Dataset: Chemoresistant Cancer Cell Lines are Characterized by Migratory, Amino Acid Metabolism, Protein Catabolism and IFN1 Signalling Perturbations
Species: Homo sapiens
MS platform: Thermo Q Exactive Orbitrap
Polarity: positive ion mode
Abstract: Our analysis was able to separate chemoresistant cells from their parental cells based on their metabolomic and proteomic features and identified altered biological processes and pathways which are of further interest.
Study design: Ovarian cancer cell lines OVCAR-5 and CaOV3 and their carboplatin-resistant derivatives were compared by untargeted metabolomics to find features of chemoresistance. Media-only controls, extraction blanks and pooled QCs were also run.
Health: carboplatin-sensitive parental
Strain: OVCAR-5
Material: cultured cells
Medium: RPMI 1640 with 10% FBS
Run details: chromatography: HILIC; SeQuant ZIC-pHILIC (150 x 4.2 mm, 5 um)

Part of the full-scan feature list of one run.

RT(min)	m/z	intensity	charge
11.55	134.0812	6.2e5	-
11.56	146.0272	6.7e5	-
11.56	146.9622	6.7e5	-
11.58	212.1226	8.3e5	-
11.58	212.0125	6.3e5	-
11.59	112.0507	1.2e6	-
11.61	244.0928	3.1e6	1
11.61	144.9582	6.8e5	-
11.63	266.0746	1.4e6	-
11.63	238.9911	6.9e5	-
11.64	119.0163	2.7e6	-
11.64	145.0303	7.4e5	-
11.64	256.1143	6.3e5	-
11.66	291.0318	7.0e5	-
11.67	212.0616	1.0e6	-
11.69	136.0427	1.5e6	-
11.69	144.9363	7.2e5	-
11.69	359.1844	5.8e5	-
11.70	145.0473	1.6e6	-
11.72	270.1352	1.2e6	-
11.72	275.0906	1.0e6	-
11.72	237.0869	6.4e5	-
11.72	158.1174	6.1e5	-
11.73	127.0503	2.2e6	-
11.73	249.0207	9.7e5	-
11.73	244.0660	6.3e5	-
11.75	212.1226	8.2e5	-
11.76	145.0297	6.2e5	-
11.81	145.0013	1.6e6	-
11.81	101.0598	8.9e5	-
11.81	173.0421	8.6e5	-
11.81	305.2285	8.5e5	-
11.81	144.1021	6.0e5	-
11.81	340.2169	5.7e5	-
11.82	212.1288	1.4e6	-
11.82	245.0769	6.9e5	-
11.85	204.0300	1.6e6	-
11.87	164.0919	2.2e6	-
11.88	478.1462	7.9e5	-
11.90	170.0804	6.1e5	-
11.91	383.2173	8.1e5	-
11.91	202.2166	7.0e5	-
11.91	395.2151	5.7e5	-
11.93	189.0736	8.7e5	-
11.93	145.0046	7.6e5	-
11.94	184.0734	7.6e5	-
11.94	145.0278	7.5e5	-
11.94	211.1299	6.5e5	-
11.96	169.0473	2.8e6	-
11.96	203.1393	1.5e6	-
11.96	402.1168	1.2e6	-
11.97	810.1317	1.0e6	-
11.97	143.0815	1.0e6	-
11.97	666.1318	8.8e5	1
12.00	217.0682	1.0e6	-
12.05	178.0862	6.7e5	-
12.05	170.1174	5.7e5	-
12.06	156.1021	1.6e6	-
12.06	950.8198	8.2e5	-
12.06	505.1268	7.5e5	-
12.06	118.1194	7.3e5	-
12.08	413.2886	7.3e5	-
12.08	468.1621	5.9e5	-
12.09	123.0968	1.1e6	-
12.09	950.9320	1.0e6	-
12.09	173.0923	5.8e5	-
12.12	214.1000	2.3e6	-
12.12	359.0686	1.5e6	-
12.12	241.1545	1.4e6	-
12.12	159.1129	1.1e6	-
12.12	119.0832	1.0e6	-
12.12	221.0347	9.7e5	-
12.12	144.9386	7.1e5	-
12.12	212.0556	7.0e5	-
12.12	335.1879	6.9e5	-
12.12	308.0909	6.4e5	-
12.12	155.0427	6.3e5	-
12.14	212.0786	2.1e6	-
12.14	257.0746	1.6e6	-
12.14	190.1269	8.9e5	-
12.14	344.2541	7.5e5	-
12.14	131.9618	6.1e5	-
12.15	951.0406	1.2e6	-
12.15	156.0769	1.0e6	-
12.15	381.0508	6.5e5	-
12.15	212.1750	5.9e5	-
12.17	118.0971	1.5e6	-
12.17	212.0677	1.1e6	-
12.17	211.1055	9.9e5	-
12.17	146.9922	8.8e5	-
12.17	213.0112	7.2e5	-
12.17	322.8671	6.0e5	-
12.18	172.1333	3.1e6	-
12.18	115.0504	1.6e6	-
12.18	146.9634	6.3e5	-
12.20	144.9351	9.3e5	-
12.21	351.2502	1.2e6	-
12.21	144.9596	1.2e6	-
12.21	322.8275	6.0e5	-
12.23	201.5758	2.4e6	-
12.23	160.0968	1.3e6	-
12.23	145.0271	9.7e5	-
12.24	445.1649	1.6e6	-
12.24	144.9667	1.3e6	-
12.24	128.9535	1.2e6	-
12.24	324.8657	5.7e5	-
12.26	200.1759	1.7e6	-
12.26	144.1020	1.6e6	-
12.27	341.7636	1.8e6	-
12.29	324.8256	9.6e5	-
12.32	115.4417	2.8e6	-
12.32	200.0271	8.3e5	-
12.34	116.7049	2.5e6	-
12.34	205.0033	2.2e6	-
12.35	488.2960	2.2e6	-
12.35	275.0982	1.3e6	-
12.35	329.1543	9.0e5	-
12.37	157.0973	3.4e6	-
12.37	229.1545	1.8e6	-
12.37	207.0017	1.1e6	-
12.37	117.0618	1.0e6	-
12.38	408.1113	1.1e6	-
12.38	271.1431	1.1e6	-
12.40	390.1611	2.0e6	-
12.40	121.0812	1.9e6	-
12.40	430.0926	1.2e6	-
12.40	119.0787	1.1e6	-
12.41	309.9498	3.2e6	-
12.41	568.4067	1.5e6	-
12.41	545.1562	1.2e6	-
12.43	483.2423	2.6e6	-
12.43	246.0298	1.4e6	-
12.43	306.0925	1.3e6	-
12.43	429.0929	1.0e6	-
12.44	237.1478	2.7e6	-
12.44	328.0738	1.3e6	-
12.46	220.0225	1.6e6	-
12.46	250.0508	1.3e6	-
12.47	421.1551	1.9e6	-
12.49	116.0995	2.3e6	-
12.49	122.0880	8.3e5	-
12.50	116.0910	2.8e6	-
12.50	340.2813	1.1e6	-
12.50	396.8845	7.9e5	-
12.52	337.0871	1.9e6	-
12.52	398.8817	6.8e5	-
12.53	116.0960	1.3e6	-
12.55	387.2486	9.4e5	-
12.56	129.0548	1.7e6	-
12.56	167.1040	9.4e5	-
12.56	434.8587	6.3e5	-
12.58	359.0688	2.1e6	-
12.58	234.1280	1.9e6	-
12.58	106.0864	1.3e6	-
12.58	227.6771	1.2e6	-
12.58	224.0587	7.3e5	-
12.59	599.4010	1.3e6	-
12.59	381.0510	1.3e6	-
12.59	115.0503	1.1e6	-
12.59	155.0426	7.2e5	-
12.61	133.0606	2.7e6	-
12.61	147.0650	1.2e6	-
12.61	288.2532	1.2e6	-
12.61	402.1174	8.8e5	-
12.61	324.8255	7.5e5	-
12.61	213.1233	6.8e5	-
12.61	322.8275	6.8e5	-
12.61	215.0943	6.7e5	-
12.62	243.1326	2.2e6	-
12.62	213.0109	1.9e6	-
12.62	236.0727	1.3e6	-
12.62	212.0741	1.1e6	-
12.62	574.0941	7.3e5	-
12.62	253.0034	6.3e5	-
12.64	145.0298	9.5e5	-
12.64	194.0844	8.0e5	-
12.64	318.9749	6.7e5	-
12.65	300.2037	1.1e6	-
12.65	322.8671	6.4e5	-
12.65	383.2169	5.9e5	-
12.65	100.1120	5.6e5	-
12.67	331.2535	1.1e6	-
12.67	365.1199	7.8e5	-
12.68	413.2883	6.2e5	-
12.70	500.7121	8.8e5	-
12.70	225.1314	6.4e5	-
12.70	229.1812	6.3e5	-
12.70	445.1647	6.0e5	-
12.71	328.8418	2.4e6	-
12.71	141.1136	1.5e6	-
12.71	273.0408	1.2e6	-
12.71	162.9846	1.1e6	-
12.71	950.9276	8.0e5	-
12.71	414.7807	7.5e5	-
12.71	151.8615	6.2e5	-
12.71	331.7550	6.0e5	-
12.71	126.1029	5.6e5	-
12.73	161.0920	1.7e6	-
12.73	163.1098	1.4e6	-
12.73	238.9146	1.3e6	-
